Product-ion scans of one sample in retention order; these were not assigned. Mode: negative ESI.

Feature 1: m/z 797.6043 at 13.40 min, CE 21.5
Ion m/z	int
737.583	100
288.293	72
241.217	28
466.293	7
81.956	6
241.242	2
513.370	1
448.285	1
738.566	1
81.951	1

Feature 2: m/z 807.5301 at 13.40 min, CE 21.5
Ion m/z	int
807.530	100
71.226	7
89.728	5
89.723	3
599.841	2
200.821	2
169.732	2
105.510	2

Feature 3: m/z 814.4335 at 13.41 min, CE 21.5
Ion m/z	int
814.430	100
754.393	25
796.420	13
196.894	9
754.514	7
621.073	6
218.949	6
281.303	5
157.006	5
391.823	5

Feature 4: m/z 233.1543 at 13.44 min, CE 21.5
Ion m/z	int
233.154	100
71.222	5
71.226	3
134.719	2
131.562	1
103.538	1
59.878	1
154.200	1

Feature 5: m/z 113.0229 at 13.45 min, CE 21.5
Ion m/z	int
68.994	100
59.049	1

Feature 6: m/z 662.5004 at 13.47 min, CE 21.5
Ion m/z	int
570.451	100
526.465	44
624.025	18
125.006	18
56.937	17

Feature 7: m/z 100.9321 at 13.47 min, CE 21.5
Ion m/z	int
100.932	100
78.976	3

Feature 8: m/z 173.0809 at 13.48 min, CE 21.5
Ion m/z	int
173.081	100
111.080	82
59.012	10
51.005	7

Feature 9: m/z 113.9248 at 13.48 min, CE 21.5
Ion m/z	int
68.994	100
69.998	82
113.925	73
70.932	24
70.936	15

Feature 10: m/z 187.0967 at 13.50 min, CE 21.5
Ion m/z	int
187.097	100
125.096	49
159.893	18
158.892	13
143.898	9
142.897	8
113.925	5
54.936	4
173.024	3
105.960	3
70.006	3

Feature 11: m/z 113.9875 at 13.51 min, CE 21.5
Ion m/z	int
68.994	100
69.998	89
70.932	43
113.987	21
97.930	7

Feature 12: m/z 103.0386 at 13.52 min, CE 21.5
Ion m/z	int
57.033	100
103.038	45
59.049	34
85.929	21
98.069	20

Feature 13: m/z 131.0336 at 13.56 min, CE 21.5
Ion m/z	int
87.044	100
113.925	59
131.033	40
85.064	26

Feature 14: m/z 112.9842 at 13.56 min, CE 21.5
Ion m/z	int
68.994	100
112.984	10
59.049	1

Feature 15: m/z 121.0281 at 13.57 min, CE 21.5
Ion m/z	int
121.028	100
70.912	25
94.054	4
93.325	4

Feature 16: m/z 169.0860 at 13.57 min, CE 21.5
Ion m/z	int
125.096	100
169.086	34
71.224	26
71.220	15
67.939	8
53.269	7
61.436	7

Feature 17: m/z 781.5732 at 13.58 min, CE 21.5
Ion m/z	int
781.569	100
288.292	77
241.216	26
219.113	14
745.407	8
589.126	8
449.702	7
290.068	6

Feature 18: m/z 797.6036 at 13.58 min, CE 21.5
Ion m/z	int
737.582	100
288.292	78
241.217	24
445.811	9
81.956	8
59.017	8

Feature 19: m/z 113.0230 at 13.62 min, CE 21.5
Ion m/z	int
68.994	100
59.049	1

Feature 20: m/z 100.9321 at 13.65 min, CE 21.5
Ion m/z	int
100.932	100
61.940	4
73.964	4
89.102	4

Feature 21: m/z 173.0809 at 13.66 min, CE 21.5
Ion m/z	int
173.081	100
111.080	61
99.925	9
115.919	8
150.157	7
113.008	7
152.032	6
103.040	6

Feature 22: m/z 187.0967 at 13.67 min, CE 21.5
Ion m/z	int
187.097	100
125.096	44
158.892	10
159.893	10
143.897	9
142.898	6
59.012	5
98.088	4

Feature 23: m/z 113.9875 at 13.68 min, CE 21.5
Ion m/z	int
68.994	100
69.998	84
113.987	23
66.976	4

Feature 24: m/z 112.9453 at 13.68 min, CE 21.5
Ion m/z	int
68.994	100
59.049	1

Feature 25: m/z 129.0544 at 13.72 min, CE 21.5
Ion m/z	int
97.264	100
85.028	54
97.270	42
96.840	40
59.200	35
51.560	34
70.568	34

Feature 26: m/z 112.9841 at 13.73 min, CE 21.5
Ion m/z	int
68.994	100
112.984	11
70.950	1
59.049	1

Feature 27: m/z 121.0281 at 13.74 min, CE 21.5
Ion m/z	int
121.028	100
70.806	26
104.174	5
107.722	4
57.303	4
62.358	4
81.556	4
64.510	3

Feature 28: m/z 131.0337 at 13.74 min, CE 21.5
Ion m/z	int
87.043	100
99.924	36
113.924	35
131.033	34
97.098	30

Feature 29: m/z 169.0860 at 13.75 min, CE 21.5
Ion m/z	int
125.096	100
169.086	36
70.907	23
70.911	21
97.064	9
71.049	9
78.979	7

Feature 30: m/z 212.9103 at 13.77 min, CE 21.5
Ion m/z	int
212.910	100
118.923	45

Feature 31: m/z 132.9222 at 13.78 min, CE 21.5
Ion m/z	int
115.919	100
132.922	20
116.920	5
100.932	5
112.061	2
56.907	2

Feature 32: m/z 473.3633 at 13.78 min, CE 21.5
Ion m/z	int
473.363	100
219.086	7
97.269	7
52.597	5
263.424	3
97.263	3
128.382	3
227.988	3
194.695	2
142.503	2
147.682	2
96.207	2
137.200	2

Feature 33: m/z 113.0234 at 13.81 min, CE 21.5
Ion m/z	int
68.994	100
70.099	1
59.049	1

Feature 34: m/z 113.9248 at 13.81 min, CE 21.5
Ion m/z	int
68.994	100
69.998	91
113.925	57

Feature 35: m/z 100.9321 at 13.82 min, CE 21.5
Ion m/z	int
100.932	100
71.000	3
74.022	2

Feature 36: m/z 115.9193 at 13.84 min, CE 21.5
Ion m/z	int
115.919	100
99.924	11
70.670	2

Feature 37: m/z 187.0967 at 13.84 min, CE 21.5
Ion m/z	int
187.097	100
125.096	47
159.893	7
158.892	6
143.897	4
59.960	3
90.961	3
181.169	3
62.925	3

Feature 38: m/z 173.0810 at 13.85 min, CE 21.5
Ion m/z	int
173.081	100
111.080	55
116.927	8
115.918	6
154.034	6
99.924	6

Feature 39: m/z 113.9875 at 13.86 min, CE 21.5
Ion m/z	int
69.998	100
68.994	88
113.987	16

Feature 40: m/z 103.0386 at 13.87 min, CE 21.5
Ion m/z	int
57.033	100
70.953	77
103.039	34
70.957	28
59.049	25

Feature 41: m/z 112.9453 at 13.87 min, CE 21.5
Ion m/z	int
68.994	100
59.049	1

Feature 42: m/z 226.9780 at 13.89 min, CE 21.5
Ion m/z	int
112.984	100
68.994	10
207.077	9
64.051	7

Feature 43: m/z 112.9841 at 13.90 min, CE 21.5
Ion m/z	int
68.994	100
112.984	11
70.953	1

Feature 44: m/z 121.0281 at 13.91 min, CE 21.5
Ion m/z	int
121.028	100
70.805	20
116.183	3
97.268	3
105.633	3
108.182	3
56.265	3
57.221	3
95.425	3

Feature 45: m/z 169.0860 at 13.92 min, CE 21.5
Ion m/z	int
125.096	100
169.086	39
71.048	9
88.064	8
96.882	6

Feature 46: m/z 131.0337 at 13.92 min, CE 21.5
Ion m/z	int
113.925	100
87.044	97
99.924	42
131.034	41
85.064	41
80.078	20

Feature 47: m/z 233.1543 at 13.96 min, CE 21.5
Ion m/z	int
233.154	100
188.942	2
83.049	2
87.956	1

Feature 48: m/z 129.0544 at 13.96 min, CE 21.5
Ion m/z	int
85.028	100
112.140	46
58.950	46
78.954	44

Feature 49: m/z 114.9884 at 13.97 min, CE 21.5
Ion m/z	int
99.924	100
68.994	73
97.266	23

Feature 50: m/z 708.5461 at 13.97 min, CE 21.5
Ion m/z	int
287.286	100
708.544	51
241.217	43
288.291	14
438.261	9
209.187	2
104.984	2
118.112	2
287.313	2

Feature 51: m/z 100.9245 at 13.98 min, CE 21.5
Ion m/z	int
100.925	100
71.223	16
70.732	4

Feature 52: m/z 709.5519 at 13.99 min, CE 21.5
Ion m/z	int
288.293	100
709.552	48
241.217	31
438.263	7
420.252	2
140.011	2
287.287	1
485.338	1

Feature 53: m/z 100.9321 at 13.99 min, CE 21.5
Ion m/z	int
100.932	100
97.268	4

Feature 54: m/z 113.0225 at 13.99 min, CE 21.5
Ion m/z	int
68.994	100
70.936	1

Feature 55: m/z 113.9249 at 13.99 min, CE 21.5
Ion m/z	int
69.998	100
68.994	94
113.925	48
97.930	6
105.131	3
83.013	3

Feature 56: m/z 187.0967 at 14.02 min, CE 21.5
Ion m/z	int
187.097	100
125.096	48
159.893	16
143.897	12
158.893	11
142.897	8
99.924	5
126.099	4
115.919	4

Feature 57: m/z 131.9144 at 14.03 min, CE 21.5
Ion m/z	int
115.919	100
70.032	43
99.924	12
100.932	10
53.018	4
99.883	4

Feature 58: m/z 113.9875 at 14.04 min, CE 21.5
Ion m/z	int
68.994	100
69.998	91
113.988	17
97.930	5
108.929	3
59.049	3
81.073	2

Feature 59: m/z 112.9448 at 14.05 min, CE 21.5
Ion m/z	int
68.994	100

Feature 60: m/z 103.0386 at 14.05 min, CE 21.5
Ion m/z	int
57.033	100
71.074	58
103.039	35
59.048	11

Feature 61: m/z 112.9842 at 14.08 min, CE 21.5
Ion m/z	int
68.994	100
112.984	11

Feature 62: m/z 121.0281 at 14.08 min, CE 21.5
Ion m/z	int
121.028	100
72.944	3
74.062	3
59.025	3

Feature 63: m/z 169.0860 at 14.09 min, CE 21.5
Ion m/z	int
125.096	100
70.909	28
169.086	28
104.033	5
165.903	5

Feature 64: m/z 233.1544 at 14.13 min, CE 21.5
Ion m/z	int
233.154	100
188.942	2
83.049	2
62.983	2
134.917	1

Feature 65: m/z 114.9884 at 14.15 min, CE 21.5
Ion m/z	int
99.924	100
68.994	89
97.930	11
114.988	8
59.012	8
111.000	7

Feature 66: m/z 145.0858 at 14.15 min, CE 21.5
Ion m/z	int
115.919	100
100.932	38
116.919	12
83.049	8
101.059	6
99.924	6
116.927	4
145.086	3
101.932	2
99.080	2
132.922	2
73.029	2
141.186	1
84.111	1

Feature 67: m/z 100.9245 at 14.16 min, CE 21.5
Ion m/z	int
100.924	100
75.035	5

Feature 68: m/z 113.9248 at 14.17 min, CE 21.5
Ion m/z	int
68.994	100
69.998	87
113.925	48
97.930	6

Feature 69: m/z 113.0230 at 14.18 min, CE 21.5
Ion m/z	int
68.994	100

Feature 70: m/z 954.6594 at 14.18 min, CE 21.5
Ion m/z	int
736.493	100
279.233	60
277.217	35
474.262	4
476.277	3
909.314	2
187.185	2
251.110	2
507.110	2
630.660	2
248.291	2
85.054	2
736.594	2

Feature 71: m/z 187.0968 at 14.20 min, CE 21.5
Ion m/z	int
187.097	100
125.096	49
159.893	14
143.898	11
158.892	10
142.897	6
57.997	3

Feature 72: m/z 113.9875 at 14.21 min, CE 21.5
Ion m/z	int
68.994	100
69.998	88
113.988	21
97.930	8
59.049	5

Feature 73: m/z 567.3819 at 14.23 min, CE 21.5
Ion m/z	int
567.382	100
521.340	18
63.044	6
225.068	4
193.207	2
148.927	2
65.989	2
297.299	2

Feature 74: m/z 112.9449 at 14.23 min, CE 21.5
Ion m/z	int
68.994	100
59.049	1

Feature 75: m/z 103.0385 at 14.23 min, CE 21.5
Ion m/z	int
57.033	100
103.038	40
59.049	23
100.924	21

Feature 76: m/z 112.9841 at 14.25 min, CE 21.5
Ion m/z	int
68.994	100
112.984	10
59.049	1

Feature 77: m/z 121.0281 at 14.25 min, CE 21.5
Ion m/z	int
121.028	100
70.677	27
119.430	5
111.662	4
60.520	4
95.992	4
50.553	4
64.781	3

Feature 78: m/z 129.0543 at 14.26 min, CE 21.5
Ion m/z	int
97.265	100
85.028	81
97.270	77
129.054	59
87.144	55
115.663	52
61.764	50
63.300	48
87.245	47
85.208	46
94.830	45
61.535	43

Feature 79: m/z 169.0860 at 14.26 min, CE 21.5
Ion m/z	int
125.096	100
169.086	45
97.264	20
117.180	8
51.220	7
136.144	7
93.638	7

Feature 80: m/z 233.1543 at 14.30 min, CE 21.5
Ion m/z	int
233.154	100
83.048	2
188.940	2
170.931	1
105.904	1

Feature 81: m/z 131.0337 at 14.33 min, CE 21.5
Ion m/z	int
113.925	100
99.924	85
87.044	69
85.064	48
131.034	45

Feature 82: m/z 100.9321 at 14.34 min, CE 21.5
Ion m/z	int
100.932	100
71.212	7
96.545	2
79.352	2
64.725	2
60.213	2

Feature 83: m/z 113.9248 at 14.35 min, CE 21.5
Ion m/z	int
68.994	100
69.998	84
113.925	47
97.930	5
59.049	4
61.951	3
54.070	3
53.018	3

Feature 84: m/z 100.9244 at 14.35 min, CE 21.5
Ion m/z	int
100.924	100
70.033	41

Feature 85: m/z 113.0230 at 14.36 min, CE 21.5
Ion m/z	int
68.994	100

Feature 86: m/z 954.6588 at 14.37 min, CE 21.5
Ion m/z	int
736.492	100
279.233	44
277.217	40
476.278	3
112.050	3
260.209	3
482.998	3
173.103	2

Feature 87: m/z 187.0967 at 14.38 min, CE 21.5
Ion m/z	int
187.097	100
125.096	42
159.893	13
143.898	12
158.892	9
142.896	7
99.924	4
128.991	3
56.047	3

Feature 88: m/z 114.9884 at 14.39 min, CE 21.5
Ion m/z	int
99.924	100
68.994	65
70.916	38
97.930	9
114.988	6
112.116	6
65.095	5

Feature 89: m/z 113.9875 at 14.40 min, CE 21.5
Ion m/z	int
68.994	100
69.998	86
113.988	15
97.930	7
57.033	3
74.016	3

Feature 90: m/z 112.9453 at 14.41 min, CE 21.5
Ion m/z	int
68.994	100
70.100	2

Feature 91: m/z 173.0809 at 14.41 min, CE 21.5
Ion m/z	int
173.081	100
111.080	49
116.927	18
115.919	14
99.924	13
59.012	8
92.904	6

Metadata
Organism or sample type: Solanum lycopersicum
Instrument: Thermo Q Exactive Plus Orbitrap
Run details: method: C30 reversed phase, negative mode; strain: Moneymaker; material: roots; extract: isopropanol/chloroform/methanol lipid extraction; treatment: control (no waterlogging); chromatography: Reversed phase; Thermo Accucore C30 (150 x 2.1mm,2.6um)
Project: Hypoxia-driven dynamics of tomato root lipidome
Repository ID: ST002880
